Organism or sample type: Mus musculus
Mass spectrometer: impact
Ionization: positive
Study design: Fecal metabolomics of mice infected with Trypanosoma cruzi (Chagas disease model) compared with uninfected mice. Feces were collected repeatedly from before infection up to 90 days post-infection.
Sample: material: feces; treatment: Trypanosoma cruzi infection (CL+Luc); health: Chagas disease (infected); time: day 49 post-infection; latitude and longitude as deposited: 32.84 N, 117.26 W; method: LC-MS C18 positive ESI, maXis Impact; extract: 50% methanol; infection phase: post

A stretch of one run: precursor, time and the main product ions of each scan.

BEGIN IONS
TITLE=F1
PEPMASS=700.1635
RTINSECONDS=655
117.0953 19
175.1367 14
402.2617 12
431.2827 13
438.2910 13
447.2960 18
460.3053 14
467.3151 11
489.3268 15
491.3219 12
505.3366 16
563.3783 12
621.4226 12
665.4487 12
679.4589 12
682.1322 13
682.4680 14
696.8096 56
697.1453 100
697.4791 56
697.8121 29
698.1499 11
END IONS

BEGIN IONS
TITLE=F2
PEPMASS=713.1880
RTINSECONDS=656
117.0954 98
175.1368 77
389.2545 76
409.2704 81
419.2651 75
424.2755 80
438.2909 85
447.2957 88
453.2951 100
467.3135 84
477.3046 80
482.3173 97
496.3338 70
505.3378 94
511.3386 75
563.3803 69
593.3911 71
621.4216 93
651.4315 72
679.4613 100
709.4731 92
711.4858 79
END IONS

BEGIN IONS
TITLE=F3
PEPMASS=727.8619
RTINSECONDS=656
117.0953 100
175.1376 84
389.2537 60
405.2486 53
409.2699 54
417.2665 56
438.2920 56
446.2892 75
447.2952 71
475.3088 67
504.3295 57
505.3370 66
533.3508 60
563.3786 74
621.4205 70
679.4619 73
695.4566 57
701.8176 87
702.1534 69
725.4934 77
725.8237 62
726.1591 66
END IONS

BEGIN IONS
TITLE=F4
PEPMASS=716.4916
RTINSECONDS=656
117.0954 5
175.1369 3
389.2542 4
395.2559 3
409.2694 4
419.2654 3
424.2749 4
438.2906 4
447.2960 4
453.2970 4
467.3121 4
477.3056 3
482.3174 4
505.3375 4
511.3387 4
540.3611 3
563.3768 4
621.4199 3
651.4321 3
679.4629 4
709.4761 4
716.4924 100
END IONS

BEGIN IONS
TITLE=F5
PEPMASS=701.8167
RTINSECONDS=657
117.0953 5
175.1374 4
389.2538 5
402.2612 5
409.2711 5
431.2839 6
433.2807 5
438.2921 5
447.2953 6
460.3051 4
467.3128 5
489.3263 5
491.3224 4
505.3373 5
549.3624 4
563.3799 4
621.4219 5
665.4466 5
679.4622 5
682.1343 4
682.4705 5
701.8165 100
END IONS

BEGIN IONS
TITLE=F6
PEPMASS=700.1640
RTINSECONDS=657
117.0950 37
175.1378 34
389.2550 33
402.2641 29
431.2833 34
433.2798 36
438.2913 28
447.2960 41
460.3035 35
467.3132 33
489.3270 29
491.3232 29
505.3381 33
549.3649 28
607.4054 30
621.4196 35
665.4461 30
679.4631 42
696.8090 76
697.1448 100
697.4786 64
697.8139 34
END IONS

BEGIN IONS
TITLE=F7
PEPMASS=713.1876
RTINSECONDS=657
117.0953 89
175.1378 84
389.2545 78
395.2549 67
409.2714 73
419.2655 73
424.2766 75
438.2917 79
447.2939 90
453.2976 100
467.3132 83
477.3054 65
482.3172 81
505.3382 69
511.3403 76
540.3588 56
563.3804 83
621.4232 69
651.4338 65
679.4639 77
687.1431 62
709.4744 82
END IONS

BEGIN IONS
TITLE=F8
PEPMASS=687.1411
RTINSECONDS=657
117.0954 6
175.1370 5
186.1279 5
380.2498 7
389.2551 8
409.2693 8
409.7715 4
438.2912 10
438.7938 5
447.2956 9
467.3107 10
467.8157 4
496.3329 7
505.3378 10
525.3561 5
563.3803 8
621.4210 9
667.4600 19
667.7934 20
668.1284 11
679.4633 10
687.1420 100
END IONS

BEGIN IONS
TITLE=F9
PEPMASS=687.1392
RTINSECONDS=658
117.0954 7
175.1366 5
380.2493 8
389.2535 8
409.2715 8
409.7725 4
438.2906 10
438.7935 4
447.2956 10
467.3120 9
496.3342 7
505.3369 9
525.3545 5
554.3752 4
563.3791 8
621.4203 8
667.4587 15
667.7939 13
668.1277 9
679.4637 10
680.4661 4
687.1402 100
END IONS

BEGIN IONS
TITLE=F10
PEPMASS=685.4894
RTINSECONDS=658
117.0951 8
175.1371 6
380.2494 7
389.2535 10
409.2693 9
438.2905 9
447.2950 13
467.3120 9
496.3325 7
505.3386 12
525.3554 7
563.3795 11
621.4197 11
667.4606 12
667.7930 10
679.4620 13
682.1346 57
682.2014 7
682.4675 100
682.8027 59
683.1373 26
683.4720 11
END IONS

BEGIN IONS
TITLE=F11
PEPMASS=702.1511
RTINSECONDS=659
117.0947 7
175.1373 5
380.2503 5
389.2543 6
402.2637 6
409.2701 6
431.2827 8
433.2816 6
438.2911 8
447.2963 8
460.3047 7
460.8059 5
467.3137 7
489.3231 7
491.3209 5
505.3369 7
518.3455 7
563.3783 6
621.4227 6
665.4476 6
679.4624 8
702.1510 100
END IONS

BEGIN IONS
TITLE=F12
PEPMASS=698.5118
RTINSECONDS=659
117.0956 95
175.1374 69
375.2390 60
389.2530 71
402.2649 66
409.2704 79
431.2837 96
433.2803 84
438.2914 69
447.2957 100
460.3039 88
467.3116 69
489.3228 73
491.3211 62
505.3365 78
549.3635 65
563.3775 70
607.4062 77
621.4218 78
665.4459 68
679.4619 81
696.8106 85
END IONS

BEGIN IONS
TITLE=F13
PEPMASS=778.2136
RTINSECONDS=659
99.0846 56
115.0793 46
117.0947 100
157.1255 48
175.1367 89
233.1774 47
432.2726 44
438.2918 45
447.2946 57
461.2950 42
467.3113 43
490.3152 44
505.3352 43
519.3376 52
548.3583 44
563.3806 44
621.4209 47
679.4626 60
737.5038 59
774.8583 97
775.1909 78
775.5291 54
END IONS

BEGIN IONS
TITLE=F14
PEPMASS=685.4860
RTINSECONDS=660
117.0949 17
175.1359 14
380.2484 14
389.2525 22
409.2684 19
438.2889 20
447.2940 30
467.3118 21
467.8122 12
496.3328 15
505.3352 26
525.3521 12
563.3760 22
621.4190 25
667.4570 14
667.7898 13
679.4587 25
682.1321 62
682.4648 100
682.8025 62
683.1368 31
683.4666 13
END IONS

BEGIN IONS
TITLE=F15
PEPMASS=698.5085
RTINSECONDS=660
117.0949 91
175.1364 80
375.2368 62
389.2528 80
402.2605 64
409.2691 86
431.2818 99
433.2782 92
438.2903 92
447.2934 98
460.3028 98
467.3099 92
489.3235 81
491.3209 78
496.3306 65
505.3350 88
518.3446 63
563.3766 83
607.4019 71
621.4188 79
665.4468 69
679.4612 100
END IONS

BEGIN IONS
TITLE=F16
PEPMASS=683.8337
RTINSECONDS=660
117.0947 22
175.1368 18
380.2482 20
389.2525 32
409.2681 33
409.7722 15
438.2919 35
438.7908 15
447.2938 38
467.3109 35
467.8123 16
496.3299 26
496.8335 14
505.3361 37
525.3516 21
554.3741 14
563.3761 29
621.4169 30
679.4597 38
680.4650 14
682.1325 100
682.2018 18
END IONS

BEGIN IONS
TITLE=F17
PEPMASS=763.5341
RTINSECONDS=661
117.0942 79
157.1265 46
175.1367 70
186.1274 30
233.1785 43
389.2509 34
409.2703 33
410.2625 34
439.2803 32
447.2940 38
468.3015 37
497.3239 36
505.3351 32
563.3757 33
621.4177 35
623.3983 31
679.4621 37
737.4997 43
760.1785 89
760.5146 100
760.8496 84
761.1815 37
END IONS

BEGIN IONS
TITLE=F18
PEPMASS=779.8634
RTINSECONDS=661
99.0845 4
117.0951 6
157.1256 4
175.1367 5
374.2306 4
389.2530 4
409.2687 5
432.2713 5
438.2878 5
447.2946 4
461.2943 5
467.3125 5
490.3145 4
505.3338 4
519.3324 5
548.3535 4
563.3771 4
577.3798 4
621.4192 4
679.4589 4
737.5007 5
779.8638 100
END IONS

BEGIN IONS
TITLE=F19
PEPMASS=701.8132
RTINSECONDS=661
117.0952 6
175.1366 4
380.2484 3
389.2525 4
402.2612 4
409.2698 4
431.2814 5
433.2796 4
438.2903 5
447.2944 5
460.3037 5
467.3108 5
489.3227 5
491.3208 4
496.3305 4
505.3341 4
563.3774 4
607.4028 4
621.4190 4
665.4449 4
679.4596 5
701.8141 100
END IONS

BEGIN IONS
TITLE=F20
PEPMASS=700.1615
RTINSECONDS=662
117.0949 96
175.1365 69
375.2369 55
389.2521 71
402.2612 59
409.2692 63
431.2817 73
433.2797 77
438.2903 71
447.2936 100
460.3028 66
467.3110 70
489.3225 66
491.3202 69
496.3309 53
505.3358 77
549.3611 59
563.3770 80
607.4036 71
621.4192 69
665.4453 77
679.4611 88
END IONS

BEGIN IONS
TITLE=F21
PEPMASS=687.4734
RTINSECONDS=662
117.0951 7
351.2277 5
380.2479 9
389.2523 10
409.2695 12
409.7708 5
438.2894 12
438.7926 6
447.2944 13
467.3110 11
467.8130 6
496.3322 10
496.8333 5
505.3361 10
525.3517 8
554.3734 5
563.3762 9
621.4183 11
667.7921 5
679.4605 13
680.4634 5
687.4725 100
END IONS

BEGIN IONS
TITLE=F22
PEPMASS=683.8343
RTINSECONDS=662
117.0949 54
175.1362 42
313.2013 31
380.2479 54
389.2522 69
409.2690 87
409.7697 34
438.2895 86
438.7907 36
447.2945 97
467.3109 78
467.8130 34
496.3311 68
496.8323 34
505.3348 87
525.3521 48
554.3747 31
563.3769 70
621.4180 85
679.4621 97
680.4642 34
682.1328 100
END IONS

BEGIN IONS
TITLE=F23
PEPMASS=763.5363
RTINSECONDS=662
99.0845 61
115.0793 44
117.0948 100
157.1267 56
175.1362 75
233.1781 47
389.2519 44
438.2876 50
439.2816 58
447.2956 64
467.3091 53
497.3211 61
505.3357 52
526.3430 55
563.3773 56
621.4197 54
679.4601 54
681.4417 43
737.5034 57
760.1810 66
760.5185 80
760.8507 58
END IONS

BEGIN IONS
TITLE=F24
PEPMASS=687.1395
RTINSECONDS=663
117.0955 5
175.1371 3
186.1279 3
351.2276 3
380.2495 6
389.2533 7
409.2704 7
409.7717 3
438.2911 9
438.7927 3
447.2950 8
467.3112 8
467.8141 4
496.3325 7
505.3365 8
525.3535 5
554.3750 3
563.3797 7
621.4196 8
679.4620 9
680.4654 3
687.1401 100
END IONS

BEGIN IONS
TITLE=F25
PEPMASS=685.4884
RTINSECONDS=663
117.0950 61
157.1265 31
175.1364 46
380.2489 48
389.2544 74
409.2699 67
438.2908 71
447.2954 100
467.3115 68
467.8131 39
496.3320 53
496.8339 31
505.3362 88
525.3535 39
554.3735 32
563.3776 81
621.4196 83
679.4619 97
680.4655 37
682.1355 39
682.4662 74
682.8022 38
END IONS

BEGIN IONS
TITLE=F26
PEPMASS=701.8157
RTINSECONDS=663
117.0952 5
175.1371 3
389.2527 4
402.2611 4
409.2695 4
431.2812 4
433.2791 4
438.2914 5
447.2936 5
460.3034 4
467.3113 5
489.3241 4
491.3215 4
496.3327 4
505.3375 5
518.3459 3
563.3789 4
607.4037 3
621.4194 4
665.4449 3
679.4611 5
701.8149 100
END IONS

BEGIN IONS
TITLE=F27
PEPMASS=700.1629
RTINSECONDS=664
117.0951 100
175.1372 64
389.2537 67
402.2623 57
409.2703 57
431.2830 68
433.2802 63
438.2900 72
447.2952 89
460.3047 66
467.3114 58
489.3246 60
491.3207 65
496.3340 55
505.3364 85
563.3771 66
607.4048 64
621.4196 66
665.4474 65
679.4625 72
696.7122 52
696.9666 56
END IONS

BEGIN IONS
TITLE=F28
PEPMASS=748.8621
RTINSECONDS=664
115.0795 33
117.0950 69
157.1259 36
175.1366 47
233.1779 35
389.2522 33
409.2719 32
438.2918 41
447.2950 49
475.3094 46
496.3326 33
504.3308 37
505.3358 45
533.3521 34
621.4182 42
679.4615 45
695.4540 33
737.5037 41
745.5057 89
745.8406 100
746.1768 67
746.5119 34
END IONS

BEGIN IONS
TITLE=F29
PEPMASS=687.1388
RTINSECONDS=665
117.0951 5
175.1365 4
313.2008 3
380.2487 5
389.2529 7
409.2698 7
409.7707 3
438.2896 8
438.7920 4
447.2944 9
467.3113 7
467.8135 4
496.3315 6
496.8331 3
505.3357 8
525.3525 5
554.3747 3
563.3772 7
621.4196 7
679.4599 9
680.4642 3
687.1387 100
END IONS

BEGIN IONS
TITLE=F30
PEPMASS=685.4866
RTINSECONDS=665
117.0951 59
175.1363 50
233.1781 36
380.2483 50
389.2536 74
409.2688 62
409.7711 30
438.2901 80
438.7920 38
447.2938 100
467.3109 71
467.8134 38
496.3324 63
505.3356 84
525.3544 43
554.3735 31
563.3773 82
621.4185 95
622.4222 30
679.4605 99
680.4646 38
682.4648 37
END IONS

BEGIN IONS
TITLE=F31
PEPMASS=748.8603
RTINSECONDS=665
115.0781 50
117.0953 93
157.1258 60
175.1358 86
389.2529 63
409.2701 55
417.2643 54
438.2907 63
446.2866 55
447.2950 76
467.3103 57
475.3080 58
504.3286 73
505.3350 64
533.3500 53
563.3800 66
621.4215 65
679.4591 62
737.5007 66
745.5057 95
745.8404 100
746.1741 79
END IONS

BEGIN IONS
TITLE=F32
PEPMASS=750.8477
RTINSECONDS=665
117.0950 6
157.1259 5
175.1373 5
389.2516 5
405.2457 4
409.2706 5
417.2674 6
438.2897 6
446.2877 6
447.2945 6
467.3101 6
475.3077 5
496.3305 4
504.3288 6
505.3342 5
533.3508 5
563.3778 5
621.4174 4
679.4611 5
695.4571 5
737.5029 5
750.8484 100
END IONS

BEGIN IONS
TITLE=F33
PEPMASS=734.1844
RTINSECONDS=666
117.0953 23
157.1258 16
175.1368 22
409.2698 15
419.2621 20
424.2756 15
438.2888 15
447.2942 20
453.2945 17
482.3179 15
505.3382 17
511.3381 15
563.3782 15
621.4210 17
651.4305 15
679.4627 17
686.8050 19
687.1360 21
730.8315 71
731.1675 100
731.5005 68
731.8345 39
END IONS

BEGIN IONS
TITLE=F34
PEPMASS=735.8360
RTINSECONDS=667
117.0944 6
175.1359 4
380.2474 3
389.2527 4
395.2499 4
409.2664 5
424.2724 5
438.2893 5
447.2916 5
453.2953 6
467.3099 4
477.3055 3
482.3136 6
505.3338 4
511.3358 5
563.3746 4
621.4182 4
651.4282 3
679.4604 5
687.1367 4
709.4700 4
735.8360 100
END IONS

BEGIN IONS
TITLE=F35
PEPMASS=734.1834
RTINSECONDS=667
117.0943 37
175.1353 31
389.2508 31
395.2531 26
409.2665 26
419.2621 31
424.2734 30
447.2920 30
453.2954 31
477.3040 26
482.3169 31
505.3321 29
511.3347 32
621.4161 32
651.4308 26
679.4589 27
686.8046 31
687.1369 37
730.8310 65
731.1625 100
731.4977 71
731.8344 36
END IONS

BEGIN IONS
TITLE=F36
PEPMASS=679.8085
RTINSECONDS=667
99.0840 24
108.0895 25
115.0787 24
117.0946 77
157.1253 31
175.1360 59
186.1275 30
233.1767 38
313.2007 23
351.2272 25
380.2475 43
389.2518 69
409.2678 60
438.2902 63
447.2935 100
467.3102 54
467.8118 22
496.3306 51
505.3350 88
525.3498 36
563.3757 78
621.4177 73
END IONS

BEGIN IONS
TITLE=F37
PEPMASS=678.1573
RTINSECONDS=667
108.0895 34
115.0787 34
117.0943 94
157.1249 34
175.1364 61
233.1774 49
380.2483 62
389.2514 81
409.2688 66
438.2889 75
438.7916 38
447.2939 95
467.3093 62
467.8112 35
496.3318 66
505.3349 82
525.3519 54
563.3760 70
621.4177 63
674.6995 100
674.9486 86
675.2023 57
END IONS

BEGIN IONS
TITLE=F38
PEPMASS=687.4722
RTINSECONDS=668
117.0948 6
351.2274 4
380.2479 7
389.2527 9
409.2685 10
409.7708 5
438.2893 12
438.7906 5
447.2936 11
467.3107 10
467.8121 5
496.3312 9
496.8335 5
505.3357 10
525.3515 7
554.3735 5
563.3763 9
621.4186 10
679.4598 12
680.4629 5
685.7053 5
687.4723 100
END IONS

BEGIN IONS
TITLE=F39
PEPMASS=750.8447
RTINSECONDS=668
99.0846 4
117.0942 6
380.2465 4
389.2524 6
405.2469 4
409.2681 5
417.2655 5
438.2884 5
446.2882 6
447.2951 7
467.3111 5
475.3074 6
475.8101 4
496.3305 4
504.3279 6
505.3351 6
533.3497 5
563.3763 5
621.4175 4
679.4587 5
737.5002 5
750.8466 100
END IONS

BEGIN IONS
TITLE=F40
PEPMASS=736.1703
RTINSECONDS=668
117.0949 6
157.1260 5
175.1360 5
389.2530 5
409.2683 5
419.2606 5
424.2750 7
438.2899 7
447.2946 7
453.2955 8
467.3120 6
482.3146 8
496.3324 6
505.3335 5
511.3337 7
540.3569 6
563.3763 5
569.3791 4
621.4166 6
679.4596 5
709.4711 6
736.1709 100
END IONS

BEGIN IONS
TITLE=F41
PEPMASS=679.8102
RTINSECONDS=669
87.0483 24
115.0785 23
117.0946 71
157.1250 31
175.1362 57
233.1771 31
331.2119 26
351.2281 26
371.2420 23
380.2472 31
389.2528 71
409.2689 55
438.2904 64
438.7929 25
447.2946 100
448.2977 23
467.3114 63
496.3316 52
505.3349 84
525.3524 34
563.3770 72
621.4177 72
END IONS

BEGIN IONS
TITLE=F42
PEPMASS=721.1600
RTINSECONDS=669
117.0950 7
175.1360 5
402.2617 5
409.2682 5
431.2807 5
433.2794 5
438.2912 7
447.2922 5
460.3021 5
467.3111 5
489.3242 5
496.3337 4
505.3361 6
518.3474 5
563.3752 4
621.4177 5
665.4458 5
679.4581 5
701.4777 13
701.8123 17
702.1483 7
721.1613 100
END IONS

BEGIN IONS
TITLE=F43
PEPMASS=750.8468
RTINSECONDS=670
99.0846 4
117.0947 6
175.1373 4
388.2457 4
409.2710 6
417.2669 6
438.2900 5
446.2869 7
447.2934 7
467.3104 6
475.3070 6
496.3306 5
504.3271 7
505.3338 7
533.3494 4
562.3689 4
563.3770 6
621.4180 5
679.4609 5
695.4553 4
737.4993 5
750.8467 100
END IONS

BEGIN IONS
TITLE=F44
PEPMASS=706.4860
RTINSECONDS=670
117.0949 7
175.1367 6
380.2485 5
389.2523 8
409.2697 9
438.2900 10
447.2930 10
467.3103 9
496.3317 10
505.3351 8
525.3525 6
554.3730 5
563.3778 7
621.4188 8
679.4609 8
686.8044 41
687.1383 42
687.4741 24
687.8080 11
702.8161 8
703.4802 7
706.4854 100
END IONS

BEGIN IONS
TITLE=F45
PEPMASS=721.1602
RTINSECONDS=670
117.0949 7
175.1362 4
375.2378 4
380.2474 4
389.2524 5
409.2689 4
431.2820 5
433.2785 5
438.2904 6
447.2950 6
460.3029 5
467.3114 4
489.3232 5
496.3326 5
505.3357 5
525.3524 4
563.3765 5
665.4410 4
679.4572 6
701.4774 8
701.8149 8
721.1611 100
END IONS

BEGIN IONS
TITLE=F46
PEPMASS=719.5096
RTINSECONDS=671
117.0946 24
175.1362 22
389.2524 19
402.2588 16
431.2818 15
433.2802 17
438.2893 18
447.2930 19
460.3029 18
467.3102 18
489.3259 18
491.3194 17
505.3329 18
563.3743 16
679.4603 16
701.4820 17
701.8130 19
716.1547 74
716.4903 100
716.8232 73
717.1571 38
717.4892 17
END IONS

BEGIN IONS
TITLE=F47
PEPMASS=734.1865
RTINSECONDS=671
117.0949 100
175.1366 82
233.1788 54
389.2548 62
395.2541 60
409.2704 60
419.2641 59
424.2758 86
438.2901 77
447.2946 73
453.2949 81
467.3119 76
477.3066 57
482.3172 55
496.3322 54
505.3367 73
511.3376 63
563.3786 65
621.4201 75
651.4286 60
679.4626 75
709.4726 79
END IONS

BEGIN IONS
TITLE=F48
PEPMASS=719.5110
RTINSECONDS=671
117.0950 31
175.1366 23
389.2523 19
409.2703 21
431.2831 24
433.2793 20
438.2924 24
447.2957 28
460.3049 24
467.3105 25
489.3258 21
491.3219 19
496.3304 19
505.3373 22
563.3766 19
621.4200 22
679.4608 25
701.4791 21
716.1582 60
716.4910 100
716.8256 64
717.1624 29
END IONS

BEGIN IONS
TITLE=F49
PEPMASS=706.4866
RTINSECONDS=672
117.0956 6
175.1373 5
380.2502 7
389.2546 8
409.2700 10
438.2897 10
447.2946 10
467.3112 9
496.3329 8
496.8340 5
505.3361 8
525.3536 6
563.3786 7
621.4208 7
679.4589 8
686.8071 27
687.1397 28
687.4745 15
687.8105 7
702.8180 6
703.4824 4
706.4880 100
END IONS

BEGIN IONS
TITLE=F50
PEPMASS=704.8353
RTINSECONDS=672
117.0954 7
175.1370 5
389.2541 6
409.2731 6
438.2921 8
447.2947 7
467.3114 6
496.3315 7
505.3371 7
525.3570 4
563.3774 6
621.4194 7
679.4637 8
686.8065 17
687.1414 15
687.4747 7
701.4823 64
701.8162 100
702.1501 62
702.4845 30
702.8191 13
703.2289 6
END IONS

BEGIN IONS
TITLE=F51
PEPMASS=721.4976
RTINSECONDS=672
117.0954 9
175.1367 5
389.2549 6
402.2633 6
409.2697 6
431.2832 8
433.2804 6
438.2910 7
447.2964 8
460.3028 8
467.3126 6
489.3246 7
496.3350 6
505.3387 6
518.3443 6
563.3801 5
621.4209 6
665.4464 5
679.4622 6
701.4819 5
701.8148 7
721.4972 100
END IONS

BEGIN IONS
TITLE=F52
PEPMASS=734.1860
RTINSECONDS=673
117.0945 100
175.1364 71
389.2536 69
395.2553 49
409.2699 60
419.2646 64
424.2757 67
438.2907 75
447.2962 80
453.2948 71
467.3112 61
477.3044 60
482.3171 81
496.3307 53
505.3359 73
511.3368 64
540.3584 58
563.3779 67
621.4196 72
651.4298 54
679.4616 78
709.4716 66
END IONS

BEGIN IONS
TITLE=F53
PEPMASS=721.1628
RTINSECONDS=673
117.0953 5
380.2475 3
389.2532 4
402.2614 4
409.2701 5
431.2818 5
433.2797 4
438.2904 4
447.2950 5
460.3036 5
467.3105 5
489.3240 5
491.3204 3
496.3305 3
505.3358 4
518.3462 3
525.3539 3
563.3783 4
621.4188 3
665.4464 3
679.4605 5
721.1628 100
END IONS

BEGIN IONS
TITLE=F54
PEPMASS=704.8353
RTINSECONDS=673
117.0950 10
175.1367 8
380.2481 10
389.2532 11
409.2715 11
438.2908 13
447.2941 15
467.3109 11
496.3326 11
505.3354 13
525.3529 9
563.3785 12
621.4198 11
679.4620 12
686.8057 18
687.1401 16
687.4711 8
701.4810 60
701.8152 100
702.1493 62
702.4841 32
702.8195 10
END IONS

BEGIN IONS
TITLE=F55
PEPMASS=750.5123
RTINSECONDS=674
99.0843 4
117.0949 6
175.1368 4
233.1792 3
389.2532 4
409.2691 5
417.2659 5
438.2917 5
446.2874 4
447.2942 7
453.2969 3
467.3131 6
475.3112 5
496.3326 3
504.3296 4
505.3362 4
533.3500 4
563.3787 5
621.4161 6
679.4625 5
737.5036 5
750.5140 100
END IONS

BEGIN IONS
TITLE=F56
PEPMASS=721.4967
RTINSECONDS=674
117.0951 7
373.2415 5
380.2486 5
389.2523 6
402.2621 7
409.2693 6
431.2821 8
433.2783 5
438.2892 8
447.2940 8
460.3020 8
467.3091 7
489.3221 7
496.3322 7
505.3347 6
518.3447 5
547.3649 5
563.3748 5
621.4205 5
665.4457 5
679.4619 7
721.4971 100
END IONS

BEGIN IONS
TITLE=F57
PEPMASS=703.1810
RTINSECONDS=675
117.0950 23
175.1362 17
233.1779 12
371.2425 14
380.2486 23
389.2540 21
409.2688 27
438.2903 32
438.7928 17
447.2940 33
467.3104 32
467.8130 14
496.3331 25
496.8327 13
505.3355 27
525.3528 22
554.3730 13
563.3765 19
621.4188 26
679.4611 33
680.4648 13
701.4806 100
END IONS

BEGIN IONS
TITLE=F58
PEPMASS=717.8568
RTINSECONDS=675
117.0950 100
175.1365 66
380.2487 62
389.2524 81
402.2614 89
409.2697 87
431.2820 94
433.2779 80
438.2921 81
447.2943 86
460.3036 97
467.3106 88
489.3232 80
496.3316 74
505.3348 79
518.3458 71
563.3778 65
607.4039 66
621.4200 68
665.4445 73
679.4601 81
716.1556 61
END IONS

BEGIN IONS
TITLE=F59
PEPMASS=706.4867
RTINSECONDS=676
117.0952 4
175.1369 3
380.2496 6
389.2540 6
409.2707 8
409.7714 3
438.2905 9
438.7920 4
447.2946 8
467.3113 8
467.8116 4
496.3318 8
496.8328 4
505.3354 7
525.3529 5
554.3750 4
563.3781 6
621.4198 7
679.4604 7
686.8049 5
687.1374 6
706.4871 100
END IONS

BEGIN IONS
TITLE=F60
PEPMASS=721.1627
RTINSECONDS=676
117.0953 4
175.1368 3
380.2502 3
389.2535 4
402.2644 4
409.2708 4
431.2848 4
433.2796 3
438.2907 5
447.2940 5
460.3046 4
467.3124 5
489.3237 5
491.3219 3
496.3320 4
505.3345 4
518.3461 4
563.3788 3
621.4183 4
665.4473 3
679.4615 4
721.1635 100
END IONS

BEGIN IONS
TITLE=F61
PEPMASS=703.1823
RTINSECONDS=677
117.0951 34
175.1369 31
186.1278 22
233.1782 22
380.2498 39
389.2531 41
409.2694 54
409.7703 21
438.2904 61
438.7926 26
447.2950 60
467.3110 57
467.8128 27
496.3326 48
496.8358 24
505.3370 55
525.3539 34
554.3738 26
563.3782 43
621.4210 48
679.4615 56
701.4814 100
END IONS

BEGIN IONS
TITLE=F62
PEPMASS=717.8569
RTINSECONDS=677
117.0952 88
175.1366 64
380.2492 57
389.2529 61
402.2623 68
409.2692 69
431.2832 99
433.2795 81
438.2912 100
447.2953 89
460.3045 91
467.3109 79
489.3245 87
491.3219 60
496.3323 75
505.3364 73
518.3463 78
563.3762 60
607.4051 65
621.4182 67
665.4472 59
679.4600 82
END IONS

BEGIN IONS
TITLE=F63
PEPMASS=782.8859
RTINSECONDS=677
99.0845 48
117.0947 88
157.1266 69
175.1372 100
389.2531 44
410.2614 66
438.2904 48
439.2816 61
447.2939 62
467.3116 56
468.3050 50
496.3301 51
497.3243 59
505.3381 60
526.3416 53
563.3798 62
621.4214 44
679.4612 51
737.5013 54
779.5244 95
779.8661 95
780.2026 69
END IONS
